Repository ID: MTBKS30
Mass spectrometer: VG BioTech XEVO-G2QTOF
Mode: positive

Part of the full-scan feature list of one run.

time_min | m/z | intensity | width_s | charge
5.34 | 215.180 | 9.7e2 | 2 | -
5.34 | 551.289 | 7.0e2 | 2 | -
5.34 | 443.315 | 1.6e3 | 1 | -
5.34 | 577.269 | 9.4e2 | 2 | -
5.34 | 233.190 | 7.9e2 | 2 | -
5.34 | 459.270 | 6.1e2 | 1 | -
5.34 | 487.275 | 1.0e3 | 1 | -
5.34 | 719.325 | 7.5e2 | 5 | -
5.35 | 431.216 | 9.1e2 | 1 | -
5.35 | 487.255 | 8.8e2 | 1 | -
5.35 | 421.273 | 1.4e3 | 2 | -
5.35 | 483.302 | 7.0e2 | 0 | -
5.35 | 457.294 | 1.1e3 | 2 | -
5.35 | 303.229 | 9.8e2 | 3 | -
5.35 | 424.295 | 9.2e2 | 1 | -
5.35 | 175.147 | 9.2e2 | 2 | -
5.35 | 725.376 | 8.3e2 | 1 | 1
5.35 | 221.191 | 7.7e2 | 3 | -
5.35 | 435.265 | 6.0e2 | 1 | -
5.35 | 442.299 | 5.9e2 | 2 | -
5.36 | 652.239 | 1.9e3 | 2 | 1
5.36 | 487.264 | 1.6e3 | 1 | -
5.36 | 203.179 | 1.0e3 | 9 | 1
5.36 | 1049.456 | 1.3e3 | 4 | -
5.36 | 925.334 | 7.9e2 | 1 | -
5.36 | 219.174 | 6.0e2 | 2 | -
5.36 | 424.290 | 9.3e2 | 2 | -
5.36 | 451.239 | 9.2e2 | 2 | -
5.37 | 314.139 | 1.9e3 | 3 | -
5.37 | 126.096 | 6.6e2 | 1 | -
5.37 | 269.225 | 5.8e2 | 1 | -
5.37 | 1068.470 | 9.2e2 | 1 | -
5.37 | 339.107 | 7.9e2 | 2 | -
5.37 | 406.283 | 6.5e2 | 2 | -
5.37 | 469.248 | 1.5e3 | 3 | -
5.37 | 221.189 | 7.9e2 | 1 | -
5.37 | 1050.471 | 6.0e2 | 1 | 1
5.37 | 1069.469 | 7.7e2 | 3 | -
5.37 | 501.320 | 7.4e2 | 2 | -
5.37 | 623.379 | 6.7e2 | 2 | -
5.38 | 576.299 | 1.7e3 | 3 | -
5.38 | 981.591 | 1.2e3 | 2 | -
5.38 | 1147.428 | 9.2e2 | 3 | 1
5.38 | 925.315 | 7.0e2 | 1 | -
5.38 | 1205.466 | 1.7e3 | 1 | -
5.38 | 529.189 | 1.7e3 | 3 | -
5.38 | 739.337 | 1.2e3 | 1 | -
5.38 | 1061.562 | 7.9e2 | 1 | -
5.38 | 1193.457 | 6.7e2 | 1 | -
5.38 | 173.133 | 6.2e2 | 0 | -
5.38 | 605.369 | 1.0e3 | 2 | 1
5.38 | 1062.544 | 5.8e2 | 1 | -
5.38 | 407.294 | 2.1e3 | 2 | 1
5.38 | 1041.542 | 1.4e3 | 1 | -
5.38 | 413.213 | 8.6e2 | 2 | -
5.38 | 648.284 | 5.9e2 | 1 | -
5.38 | 443.314 | 1.8e3 | 2 | -
5.38 | 586.224 | 1.4e3 | 1 | -
5.38 | 1167.448 | 1.4e3 | 2 | -
5.38 | 329.247 | 1.2e3 | 3 | -
5.38 | 124.084 | 9.7e2 | 5 | -
5.38 | 432.225 | 8.1e2 | 7 | -
5.38 | 413.220 | 8.0e2 | 1 | -
5.38 | 1161.479 | 7.4e2 | 1 | -
5.38 | 311.238 | 7.0e2 | 3 | -
5.38 | 982.594 | 6.6e2 | 2 | -
5.39 | 1185.456 | 1.7e3 | 4 | 1
5.39 | 1087.480 | 1.6e3 | 3 | -
5.39 | 281.154 | 7.9e2 | 2 | -
5.39 | 1202.948 | 6.4e2 | 2 | -
5.39 | 925.329 | 9.0e2 | 1 | -
5.39 | 1183.939 | 5.8e2 | 1 | -
5.39 | 1061.546 | 9.2e2 | 3 | -
5.39 | 426.311 | 6.2e2 | 2 | -
5.39 | 505.271 | 1.6e3 | 8 | -
5.39 | 1192.956 | 1.5e3 | 2 | -
5.39 | 1068.467 | 1.3e3 | 3 | -
5.39 | 1088.482 | 6.8e2 | 3 | -
5.39 | 1005.543 | 6.6e2 | 1 | -
5.39 | 235.168 | 6.7e2 | 4 | -
5.39 | 450.236 | 2.0e3 | 9 | -
5.39 | 1068.479 | 1.3e3 | 1 | -
5.39 | 1153.470 | 9.4e2 | 3 | -
5.39 | 1186.477 | 7.6e2 | 0 | -
5.39 | 1147.417 | 7.0e2 | 3 | -
5.39 | 426.304 | 6.8e2 | 1 | -
5.40 | 1024.534 | 8.3e2 | 7 | 1
5.40 | 405.290 | 6.2e2 | 1 | -
5.40 | 1005.517 | 1.4e3 | 4 | 1
5.40 | 1186.452 | 6.8e2 | 3 | 1
5.40 | 1201.958 | 1.2e3 | 7 | -
5.40 | 1192.460 | 1.1e3 | 1 | -
5.40 | 1043.538 | 7.0e2 | 3 | -
5.40 | 1087.501 | 1.3e3 | 1 | -
5.40 | 255.212 | 6.2e2 | 1 | -
5.40 | 1493.549 | 8.3e2 | 2 | -
5.41 | 483.219 | 1.0e3 | 2 | -
5.41 | 590.280 | 1.0e3 | 4 | 1
5.41 | 281.155 | 8.9e2 | 2 | 1
5.41 | 935.411 | 5.7e2 | 3 | 1
